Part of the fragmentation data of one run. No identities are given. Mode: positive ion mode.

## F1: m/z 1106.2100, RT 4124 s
552.8772 Th / 509
553.8481 Th / 999
554.8291 Th / 522

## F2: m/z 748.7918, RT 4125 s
184.1136 Th / 202
185.0762 Th / 36
478.5522 Th / 30
519.6670 Th / 42
520.7377 Th / 41
553.8179 Th / 55
554.8076 Th / 175
563.8180 Th / 38
605.8118 Th / 45
606.7490 Th / 45
607.7704 Th / 216
663.8253 Th / 49
689.0023 Th / 72
689.8528 Th / 31
690.8969 Th / 101
692.8099 Th / 35
702.0272 Th / 45
703.8693 Th / 33
705.7048 Th / 161
706.9119 Th / 64
712.9039 Th / 91
714.0118 Th / 44
730.9413 Th / 999
731.9265 Th / 371

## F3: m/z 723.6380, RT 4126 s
439.6569 Th / 68
474.6702 Th / 43
578.8616 Th / 206
582.7002 Th / 47
593.0026 Th / 50
596.4315 Th / 148
597.6667 Th / 85
599.7947 Th / 176
606.9623 Th / 74
625.7817 Th / 295
660.1844 Th / 52
661.0249 Th / 96
662.9039 Th / 94
663.9304 Th / 194
664.9521 Th / 99
665.7909 Th / 126
666.9698 Th / 68
667.9518 Th / 98
670.0048 Th / 48
679.6265 Th / 233
680.8359 Th / 112
687.1973 Th / 81
688.1550 Th / 78
688.9302 Th / 113
695.8474 Th / 74
704.9960 Th / 535
705.9132 Th / 999
706.8264 Th / 316

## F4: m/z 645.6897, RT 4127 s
165.1933 Th / 31
435.6901 Th / 46
463.7615 Th / 35
477.7647 Th / 47
519.7711 Th / 67
561.6964 Th / 86
575.8833 Th / 34
585.6689 Th / 76
587.7376 Th / 142
589.8329 Th / 39
602.0016 Th / 31
603.8165 Th / 76
609.8555 Th / 64
626.9146 Th / 101
627.8497 Th / 999
628.6434 Th / 83

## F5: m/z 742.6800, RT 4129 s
469.5689 Th / 573
470.3062 Th / 34
495.6647 Th / 452
523.6640 Th / 192
524.6880 Th / 754
525.6456 Th / 999
552.7878 Th / 59
553.8009 Th / 97
601.7120 Th / 97
683.8031 Th / 62
684.8965 Th / 30
723.9264 Th / 275
724.9594 Th / 276

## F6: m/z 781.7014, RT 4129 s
471.7278 Th / 39
495.7459 Th / 58
497.7259 Th / 52
509.8384 Th / 39
510.9047 Th / 40
521.6860 Th / 85
524.8026 Th / 37
525.7692 Th / 33
536.7632 Th / 62
538.7160 Th / 54
549.8782 Th / 40
552.9777 Th / 49
651.0544 Th / 242
664.9210 Th / 50
669.9144 Th / 49
721.9484 Th / 42
722.7799 Th / 257
723.9304 Th / 111
724.9554 Th / 46
725.8643 Th / 999
726.9268 Th / 30
734.9840 Th / 35
738.5751 Th / 42
746.7428 Th / 277
747.9156 Th / 44
763.1265 Th / 134
763.9968 Th / 414
765.1041 Th / 173

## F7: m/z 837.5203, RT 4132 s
340.1090 Th / 479
347.4002 Th / 96
446.7196 Th / 50
462.3517 Th / 66
464.7291 Th / 45
552.9114 Th / 36
654.8609 Th / 45
750.9275 Th / 32
777.7842 Th / 247
778.8461 Th / 777
779.8451 Th / 30
780.8914 Th / 348
781.9677 Th / 153
793.9495 Th / 53
817.4570 Th / 65
819.3092 Th / 208
820.5527 Th / 999

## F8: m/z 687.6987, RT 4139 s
95.0856 Th / 402
97.1012 Th / 310
107.0856 Th / 69
109.1012 Th / 532
111.1169 Th / 258
113.0597 Th / 98
121.1011 Th / 97
123.0806 Th / 60
123.1168 Th / 491
125.1324 Th / 117
135.1165 Th / 68
137.0959 Th / 68
137.1324 Th / 401
141.0911 Th / 67
149.1324 Th / 93
151.1117 Th / 58
151.1479 Th / 199
155.1067 Th / 81
163.1480 Th / 60
165.1270 Th / 76
165.1637 Th / 150
179.1792 Th / 112
183.1377 Th / 156
193.1947 Th / 61
207.1741 Th / 68
319.2242 Th / 114
669.6908 Th / 132
687.6943 Th / 999

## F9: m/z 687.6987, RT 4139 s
477.6921 Th / 119
491.6884 Th / 99
501.7010 Th / 32
505.7047 Th / 105
519.7064 Th / 113
533.7011 Th / 74
543.7667 Th / 34
547.7379 Th / 96
555.9316 Th / 56
561.7500 Th / 100
571.8063 Th / 31
575.7583 Th / 67
585.8753 Th / 58
589.8221 Th / 65
603.8417 Th / 112
617.8755 Th / 56
627.8965 Th / 37
629.8540 Th / 54
631.8853 Th / 63
641.9574 Th / 39
651.9246 Th / 99
669.1276 Th / 77
669.9750 Th / 999
670.8598 Th / 51

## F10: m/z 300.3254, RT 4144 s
97.1187 Th / 366
100.1003 Th / 168
133.0463 Th / 142
223.2603 Th / 111
225.2735 Th / 999
226.2094 Th / 473
265.3259 Th / 572
284.0314 Th / 384

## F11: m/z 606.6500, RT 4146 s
341.3932 Th / 441
587.7250 Th / 196
588.8317 Th / 999
589.7864 Th / 274

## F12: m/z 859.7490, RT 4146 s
184.1613 Th / 204
560.6111 Th / 89
577.8424 Th / 128
590.7744 Th / 113
603.8250 Th / 149
605.8281 Th / 117
631.7678 Th / 126
673.9159 Th / 96
674.8757 Th / 274
675.7915 Th / 77
687.6398 Th / 77
718.9948 Th / 339
728.0608 Th / 89
743.9882 Th / 105
772.1390 Th / 83
775.1389 Th / 100
782.0469 Th / 81
786.0170 Th / 91
799.9910 Th / 637
801.0616 Th / 114
802.0428 Th / 263
814.1376 Th / 110
816.0967 Th / 93
824.2421 Th / 182
827.9922 Th / 75
841.1483 Th / 264
842.1558 Th / 999
843.0955 Th / 188

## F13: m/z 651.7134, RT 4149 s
95.0857 Th / 44
97.1016 Th / 36
109.1009 Th / 45
267.2680 Th / 68
268.2709 Th / 45
295.2996 Th / 999
296.3030 Th / 788
323.3308 Th / 858
324.3343 Th / 811
329.3629 Th / 37
351.3629 Th / 54
352.3643 Th / 52
357.3917 Th / 38
563.6301 Th / 40
633.6676 Th / 50

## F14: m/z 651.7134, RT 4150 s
325.2873 Th / 94
356.6743 Th / 396
358.2929 Th / 37
366.7196 Th / 49
395.7584 Th / 32
495.7753 Th / 31
562.9290 Th / 54
563.8478 Th / 37
567.8829 Th / 35
577.7950 Th / 37
591.5993 Th / 70
593.9149 Th / 90
595.6923 Th / 73
598.6854 Th / 44
605.8692 Th / 88
606.8622 Th / 39
609.5721 Th / 32
616.9811 Th / 98
619.9629 Th / 39
624.1613 Th / 34
633.0273 Th / 106
633.9052 Th / 999
634.9603 Th / 254

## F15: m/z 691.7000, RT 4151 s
142.1215 Th / 33
550.8207 Th / 181
578.9589 Th / 58
631.8074 Th / 58
632.8550 Th / 42
633.8893 Th / 77
635.8321 Th / 90
648.9445 Th / 39
655.0015 Th / 63
656.0518 Th / 134
657.0632 Th / 35
663.0048 Th / 43
664.0248 Th / 39
672.9675 Th / 307
673.9303 Th / 999
674.9080 Th / 142

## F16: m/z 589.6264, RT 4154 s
123.1132 Th / 32
151.1820 Th / 102
179.2334 Th / 52
193.1819 Th / 93
267.3348 Th / 39
295.3485 Th / 63
309.3800 Th / 56
323.3958 Th / 68
403.6750 Th / 32
449.6797 Th / 140
487.6681 Th / 43
491.7698 Th / 78
505.7026 Th / 122
519.7219 Th / 120
533.7963 Th / 71
553.7426 Th / 44
570.7680 Th / 49
571.7812 Th / 999
572.7624 Th / 89

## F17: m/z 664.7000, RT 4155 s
534.8437 Th / 46
538.8323 Th / 50
551.5573 Th / 40
552.5682 Th / 108
607.0115 Th / 217
607.9103 Th / 168
608.6354 Th / 999
609.4967 Th / 42
611.9005 Th / 37
629.2147 Th / 85
629.8893 Th / 424
646.0266 Th / 80
646.9459 Th / 701
647.8890 Th / 290

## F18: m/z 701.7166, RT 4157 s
239.2866 Th / 46
281.3271 Th / 57
295.3281 Th / 50
379.4412 Th / 63
449.5509 Th / 66
477.5549 Th / 63
491.6831 Th / 51
533.7636 Th / 67
547.7447 Th / 65
561.7540 Th / 54
575.7859 Th / 60
585.8409 Th / 36
589.8616 Th / 62
603.8317 Th / 43
613.8658 Th / 66
617.7958 Th / 60
625.9901 Th / 36
627.9395 Th / 39
631.8433 Th / 53
641.8538 Th / 49
643.9255 Th / 111
645.7212 Th / 95
655.9128 Th / 67
665.8715 Th / 107
683.0020 Th / 71
683.9363 Th / 999
684.8757 Th / 72

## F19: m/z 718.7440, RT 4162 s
184.1693 Th / 31
524.8325 Th / 35
577.6992 Th / 311
662.9919 Th / 41
683.9220 Th / 86
700.0391 Th / 64
700.9904 Th / 268
701.9355 Th / 999

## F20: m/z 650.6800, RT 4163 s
296.2944 Th / 125
520.8243 Th / 32
566.8686 Th / 34
590.9421 Th / 54
592.9673 Th / 36
604.9251 Th / 50
605.9261 Th / 33
615.8513 Th / 37
622.8950 Th / 44
632.0512 Th / 103
632.9092 Th / 999
633.9783 Th / 122

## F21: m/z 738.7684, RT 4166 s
193.2274 Th / 56
439.3916 Th / 57
520.9423 Th / 68
521.8185 Th / 47
580.8434 Th / 62
596.6469 Th / 55
597.7794 Th / 85
606.7528 Th / 154
607.8227 Th / 638
631.7942 Th / 115
650.9050 Th / 64
653.8531 Th / 52
654.8302 Th / 51
655.8658 Th / 65
662.8350 Th / 60
668.0220 Th / 89
673.8531 Th / 144
675.9280 Th / 154
679.0179 Th / 135
680.8733 Th / 117
682.8972 Th / 126
683.8445 Th / 65
695.6254 Th / 244
702.8530 Th / 99
703.9147 Th / 277
720.0204 Th / 140
720.8755 Th / 999
721.9204 Th / 432

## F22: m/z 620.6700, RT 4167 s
522.7209 Th / 138
590.9154 Th / 111
602.0173 Th / 118
602.8367 Th / 999
603.8423 Th / 856

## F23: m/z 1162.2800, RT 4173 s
580.6389 Th / 494
581.6418 Th / 999
582.6452 Th / 494

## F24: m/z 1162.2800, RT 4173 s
580.8910 Th / 516
581.8667 Th / 999
582.8154 Th / 477

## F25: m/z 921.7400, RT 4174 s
552.8345 Th / 166
575.7893 Th / 184
576.7592 Th / 161
580.9313 Th / 167
597.7715 Th / 119
598.7770 Th / 52
599.7992 Th / 204
600.7618 Th / 276
601.7476 Th / 335
602.7585 Th / 377
621.7821 Th / 70
622.8525 Th / 125
623.9489 Th / 87
624.8221 Th / 131
625.8760 Th / 75
626.8707 Th / 107
649.8808 Th / 70
650.9000 Th / 64
651.8200 Th / 53
652.9332 Th / 55
737.9355 Th / 56
861.9730 Th / 368
863.0842 Th / 302
886.1605 Th / 52
887.1469 Th / 90
903.0771 Th / 117
904.0635 Th / 378
905.0432 Th / 999

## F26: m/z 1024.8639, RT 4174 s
464.5460 Th / 702
465.1990 Th / 37
543.8376 Th / 59
561.7339 Th / 999
589.7987 Th / 50
686.8518 Th / 345
714.8019 Th / 189
784.8743 Th / 167
1007.2042 Th / 121

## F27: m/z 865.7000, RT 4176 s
197.1117 Th / 999
198.1270 Th / 330
536.7144 Th / 107
604.7466 Th / 113
613.8411 Th / 123
618.7130 Th / 100
646.8787 Th / 167
647.8625 Th / 107
655.9559 Th / 145
667.9823 Th / 176
668.9111 Th / 308
669.8831 Th / 254
672.7708 Th / 108
680.9139 Th / 130
681.9320 Th / 126
714.9520 Th / 135
715.9014 Th / 188
727.7999 Th / 94
740.8453 Th / 111
783.0284 Th / 109
783.8844 Th / 321
806.9524 Th / 320
809.9181 Th / 210
833.0449 Th / 111
834.0046 Th / 751
834.9536 Th / 278
848.1044 Th / 288
851.0635 Th / 107

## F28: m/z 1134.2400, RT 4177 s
268.3004 Th / 49
296.3310 Th / 296
297.3343 Th / 216
300.3261 Th / 35
324.3624 Th / 70
325.3658 Th / 60
352.3948 Th / 35
353.3957 Th / 34
534.5965 Th / 31
535.5973 Th / 48
552.6071 Th / 488
553.6108 Th / 932
554.6140 Th / 460
562.6305 Th / 33
563.6313 Th / 65
564.6375 Th / 31
580.6385 Th / 461
581.6417 Th / 999
582.6451 Th / 560

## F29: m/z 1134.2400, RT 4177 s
552.8362 Th / 423
553.8138 Th / 893
554.7917 Th / 408
580.8785 Th / 455
581.8755 Th / 999
582.8369 Th / 486

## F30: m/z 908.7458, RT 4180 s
197.1485 Th / 541
339.4125 Th / 97
475.6658 Th / 82
561.7537 Th / 78
575.8107 Th / 297
585.7607 Th / 106
587.8632 Th / 87
589.8591 Th / 169
599.8009 Th / 152
609.7606 Th / 198
611.7637 Th / 136
613.8531 Th / 120
623.8071 Th / 78
637.6906 Th / 150
667.8474 Th / 72
767.8339 Th / 84
781.9125 Th / 105
823.9486 Th / 398
846.0156 Th / 74
850.0117 Th / 179
851.0140 Th / 210
863.9761 Th / 963
873.5433 Th / 98
874.1472 Th / 196
890.1405 Th / 214
891.1615 Th / 430
892.0372 Th / 999
894.0034 Th / 99

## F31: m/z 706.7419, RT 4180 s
184.1527 Th / 38
653.9015 Th / 121
671.9071 Th / 999
688.0009 Th / 57
688.9913 Th / 168
689.9365 Th / 321

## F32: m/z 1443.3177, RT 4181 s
621.0153 Th / 144
811.3574 Th / 118
812.0226 Th / 106
863.1964 Th / 194
866.9365 Th / 151
878.9617 Th / 87
922.8263 Th / 136
949.9316 Th / 99
975.1431 Th / 180
1008.4369 Th / 91
1039.3468 Th / 121
1049.4828 Th / 212
1050.3746 Th / 140
1093.4684 Th / 94
1140.3928 Th / 271
1255.6448 Th / 110
1283.4363 Th / 122
1309.5966 Th / 90
1324.4971 Th / 153
1330.5101 Th / 92
1357.2821 Th / 137
1382.7441 Th / 213
1383.4204 Th / 340
1399.6459 Th / 144
1400.4838 Th / 111
1425.0220 Th / 999
1425.7936 Th / 612
1426.4741 Th / 457

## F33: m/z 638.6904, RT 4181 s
330.6624 Th / 43
352.6646 Th / 31
372.6848 Th / 32
386.6796 Th / 31
578.9161 Th / 44
580.7761 Th / 55
593.0496 Th / 41
602.8080 Th / 32
603.8387 Th / 31
619.8998 Th / 210
620.8777 Th / 999
621.8846 Th / 229

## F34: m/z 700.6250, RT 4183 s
364.4337 Th / 42
580.8923 Th / 41
581.8898 Th / 201
582.8837 Th / 705
583.8683 Th / 226
682.1819 Th / 85
683.1729 Th / 167
683.8516 Th / 999

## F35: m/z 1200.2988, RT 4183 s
563.9593 Th / 39
580.8641 Th / 322
588.7799 Th / 46
596.7913 Th / 300
597.7909 Th / 133
613.7542 Th / 77
620.9565 Th / 999
621.7454 Th / 38
622.9380 Th / 49
624.7766 Th / 42
626.0086 Th / 76
639.7437 Th / 44
641.6163 Th / 38
803.8562 Th / 54
807.8173 Th / 52
851.0750 Th / 49
948.1804 Th / 58
979.5029 Th / 56
1037.2458 Th / 38
1038.1339 Th / 56
1039.2485 Th / 47
1054.4246 Th / 90
1088.4865 Th / 45
1120.3381 Th / 56
1137.8694 Th / 55
1140.3566 Th / 122
1152.6055 Th / 59
1182.5233 Th / 211

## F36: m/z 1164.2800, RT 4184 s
170.1170 Th / 31
269.3029 Th / 52
296.3305 Th / 50
297.3330 Th / 63
324.3598 Th / 41
325.3657 Th / 60
353.3954 Th / 31
354.3999 Th / 32
512.3401 Th / 30
563.6512 Th / 32
564.6371 Th / 36
565.6378 Th / 41
580.6380 Th / 191
581.6414 Th / 631
582.6443 Th / 999
583.6479 Th / 643
584.6523 Th / 160
1159.8988 Th / 31

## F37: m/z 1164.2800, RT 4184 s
580.8422 Th / 159
581.8693 Th / 656
582.8560 Th / 999
583.8259 Th / 658
584.8260 Th / 164

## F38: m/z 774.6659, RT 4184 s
184.1497 Th / 43
495.5871 Th / 55
517.6197 Th / 514
518.6027 Th / 227
523.6770 Th / 101
524.6549 Th / 66
545.6334 Th / 999
546.6379 Th / 439
573.6802 Th / 83
574.6653 Th / 59
580.8511 Th / 478
714.9812 Th / 33
756.0481 Th / 123
757.0193 Th / 228

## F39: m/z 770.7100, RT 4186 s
495.6738 Th / 168
496.6653 Th / 476
523.7288 Th / 220
524.7040 Th / 817
525.7012 Th / 999
552.7490 Th / 128
553.7388 Th / 180
629.7844 Th / 32
752.0459 Th / 31
753.0344 Th / 35

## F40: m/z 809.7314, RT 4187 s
471.7042 Th / 110
481.7372 Th / 117
497.6815 Th / 227
499.7878 Th / 138
510.6774 Th / 115
521.7158 Th / 150
523.7703 Th / 279
527.7679 Th / 104
535.8503 Th / 138
536.7314 Th / 249
537.7908 Th / 251
538.8196 Th / 263
549.7480 Th / 389
550.7461 Th / 285
551.8839 Th / 273
552.8514 Th / 184
564.9233 Th / 141
565.7823 Th / 156
566.8508 Th / 127
577.6216 Th / 144
580.7806 Th / 191
626.8668 Th / 156
679.1208 Th / 189
749.9928 Th / 154
750.8834 Th / 999
753.9282 Th / 230
791.9532 Th / 859
792.9824 Th / 323

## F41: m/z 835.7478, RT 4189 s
115.8664 Th / 104
129.8853 Th / 99
173.1287 Th / 79
240.1214 Th / 95
261.2148 Th / 140
272.3192 Th / 106
431.1896 Th / 102
556.5993 Th / 108
578.4291 Th / 134
639.5162 Th / 117
652.5855 Th / 132
723.5830 Th / 999
779.6433 Th / 763

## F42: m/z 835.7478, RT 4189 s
497.6664 Th / 52
521.6812 Th / 45
525.8411 Th / 42
535.6985 Th / 100
537.7764 Th / 45
538.6995 Th / 35
549.7986 Th / 41
555.6180 Th / 30
561.7869 Th / 40
562.6559 Th / 106
563.6877 Th / 85
564.7610 Th / 57
565.8514 Th / 56
566.7404 Th / 30
575.7850 Th / 50
576.7990 Th / 31
578.8095 Th / 40
590.7417 Th / 44
591.7891 Th / 40
597.6948 Th / 57
625.7355 Th / 36
709.9653 Th / 36
723.7788 Th / 94
773.1127 Th / 31
776.8843 Th / 208
779.9548 Th / 999
817.6965 Th / 131
818.8931 Th / 182

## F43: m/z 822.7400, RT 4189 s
521.7146 Th / 313
522.6931 Th / 975
523.6836 Th / 959
547.7768 Th / 37
548.7244 Th / 147
549.7197 Th / 405
550.7299 Th / 880
551.7329 Th / 999
575.7502 Th / 168
576.7648 Th / 614
577.7480 Th / 898
578.7567 Th / 43
579.7351 Th / 34
604.8002 Th / 112
605.7534 Th / 161
805.1409 Th / 68
806.0155 Th / 602

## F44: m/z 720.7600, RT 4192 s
95.0860 Th / 40
109.1011 Th / 47
123.1165 Th / 34
184.0732 Th / 999
702.7517 Th / 50
720.7698 Th / 245

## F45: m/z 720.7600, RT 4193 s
184.1264 Th / 50
297.2913 Th / 43
311.3862 Th / 40
339.2969 Th / 47
437.5273 Th / 44
507.5893 Th / 30
579.7411 Th / 36
685.8954 Th / 266
702.0330 Th / 126
703.0925 Th / 472
703.9564 Th / 999

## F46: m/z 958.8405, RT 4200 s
635.7471 Th / 101
637.8718 Th / 234
639.7867 Th / 50
656.9458 Th / 49
657.8217 Th / 108
659.7512 Th / 209
665.8204 Th / 64
674.9547 Th / 56
675.9163 Th / 61
685.8309 Th / 54
699.9186 Th / 49
701.9503 Th / 65
703.9333 Th / 50
825.8591 Th / 51
826.9214 Th / 59
831.0669 Th / 49
870.8917 Th / 124
882.0247 Th / 66
898.6459 Th / 100
899.2755 Th / 203
900.1168 Th / 55
901.1584 Th / 153
913.4594 Th / 65
923.3580 Th / 166
924.1344 Th / 309
940.2396 Th / 446
941.1873 Th / 999
942.1392 Th / 737

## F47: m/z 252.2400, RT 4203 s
113.1440 Th / 137
138.1641 Th / 643
138.8270 Th / 87
153.1950 Th / 999
155.1938 Th / 202
181.0791 Th / 133
195.2402 Th / 323

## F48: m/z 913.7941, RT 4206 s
565.7872 Th / 64
566.7683 Th / 108
603.8438 Th / 70
631.7780 Th / 83
633.8506 Th / 75
642.9111 Th / 44
657.8596 Th / 74
659.8557 Th / 61
726.9702 Th / 42
755.4819 Th / 46
773.1842 Th / 77
795.9863 Th / 44
835.0342 Th / 66
837.1057 Th / 43
850.8093 Th / 56
853.5479 Th / 74
854.1694 Th / 152
855.1898 Th / 50
856.1466 Th / 126
857.3081 Th / 63
858.1288 Th / 66
867.0310 Th / 71
868.4954 Th / 51
878.1418 Th / 176
879.0546 Th / 43
895.1775 Th / 475
896.2017 Th / 999
897.1282 Th / 242

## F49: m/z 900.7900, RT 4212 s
575.7488 Th / 47
576.7114 Th / 52
577.7643 Th / 46
599.7064 Th / 101
600.7388 Th / 300
601.7250 Th / 367
602.7343 Th / 416
603.7354 Th / 351
604.7228 Th / 38
628.8256 Th / 48
629.7798 Th / 45
866.0109 Th / 73
882.3682 Th / 45
883.0875 Th / 469
884.0486 Th / 999

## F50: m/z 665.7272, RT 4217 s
171.1167 Th / 44
227.1787 Th / 14
300.3259 Th / 30
301.3285 Th / 14
338.3774 Th / 19
352.3933 Th / 84
353.3963 Th / 25
356.3883 Th / 130
357.3916 Th / 73
496.2794 Th / 6
497.2711 Th / 9
646.7211 Th / 39
647.7290 Th / 27
665.7359 Th / 999

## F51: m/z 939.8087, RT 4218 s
116.9470 Th / 57
117.9749 Th / 69
147.0620 Th / 73
184.0731 Th / 102
196.8434 Th / 76
200.7771 Th / 70
304.7820 Th / 53
316.7165 Th / 78
353.0738 Th / 64
531.2403 Th / 74
540.7971 Th / 80
585.5791 Th / 89
601.4455 Th / 68
687.5488 Th / 70
696.9893 Th / 74
889.9656 Th / 64
902.4231 Th / 68
939.7969 Th / 999

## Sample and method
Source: Homo sapiens
Mass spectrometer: LTQ Orbitrap Velos
Study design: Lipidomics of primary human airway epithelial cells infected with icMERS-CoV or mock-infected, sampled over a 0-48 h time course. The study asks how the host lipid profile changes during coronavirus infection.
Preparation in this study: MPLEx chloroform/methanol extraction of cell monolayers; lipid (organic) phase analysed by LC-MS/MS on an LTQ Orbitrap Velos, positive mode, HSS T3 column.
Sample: material: primary human airway epithelial cells; treatment: mock infection; time: 12 h; method: lipidomics LC-MS/MS positive mode, HSS T3 column, LTQ Orbitrap Velos
Dataset: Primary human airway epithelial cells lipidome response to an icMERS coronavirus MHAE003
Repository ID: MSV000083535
